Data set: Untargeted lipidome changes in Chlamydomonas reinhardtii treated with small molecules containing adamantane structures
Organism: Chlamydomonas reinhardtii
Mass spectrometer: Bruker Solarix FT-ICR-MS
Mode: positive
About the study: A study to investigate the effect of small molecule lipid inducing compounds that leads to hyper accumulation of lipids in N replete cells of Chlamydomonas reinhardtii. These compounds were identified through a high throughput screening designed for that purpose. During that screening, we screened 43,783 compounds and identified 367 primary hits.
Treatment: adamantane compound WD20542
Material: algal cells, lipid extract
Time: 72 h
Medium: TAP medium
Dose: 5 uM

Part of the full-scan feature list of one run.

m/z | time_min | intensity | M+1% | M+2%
1932.246 | 6.97 | 5.1e6 | - | -
646.136 | 6.97 | 2.9e6 | - | -
646.602 | 6.97 | 2.3e6 | - | -
645.670 | 6.97 | 2.2e6 | - | -
1944.871 | 7.09 | 3.0e6 | - | -
1923.999 | 7.09 | 2.8e6 | - | -
1932.326 | 7.11 | 5.0e6 | - | -
1944.912 | 7.15 | 2.8e6 | - | -
1928.176 | 7.18 | 4.3e6 | - | -
645.394 | 7.18 | 2.2e6 | 34 | -
645.475 | 7.19 | 2.7e6 | - | -
1936.501 | 7.25 | 5.7e6 | - | -
1940.696 | 7.31 | 4.5e6 | - | -
1924.029 | 7.33 | 2.9e6 | - | -
1928.134 | 7.35 | 4.2e6 | - | -
1944.868 | 7.36 | 2.9e6 | - | -
1936.458 | 7.49 | 5.4e6 | - | -
1944.907 | 7.58 | 2.7e6 | - | -
645.541 | 7.58 | 2.7e6 | - | -
645.077 | 7.58 | 2.1e6 | - | -
1928.173 | 7.62 | 4.4e6 | - | -
645.015 | 7.62 | 2.1e6 | - | -
1940.679 | 7.70 | 4.7e6 | - | -
645.716 | 7.74 | 2.0e6 | - | -
1944.850 | 7.77 | 2.8e6 | - | -
645.642 | 7.78 | 3.0e6 | - | -
1944.888 | 7.83 | 2.9e6 | - | -
1932.299 | 7.87 | 5.0e6 | - | -
1928.144 | 7.87 | 4.2e6 | - | -
645.176 | 7.96 | 2.1e6 | - | -
646.082 | 7.97 | 1.9e6 | - | -
1940.688 | 8.02 | 4.7e6 | - | -
1932.320 | 8.03 | 5.0e6 | - | -
1924.025 | 8.08 | 2.9e6 | - | -
645.549 | 8.11 | 2.1e6 | - | -
1936.494 | 8.15 | 5.5e6 | - | -
645.567 | 8.15 | 2.3e6 | - | -
646.030 | 8.15 | 1.8e6 | - | -
1932.273 | 8.20 | 5.0e6 | - | -
1940.639 | 8.20 | 4.4e6 | - | -
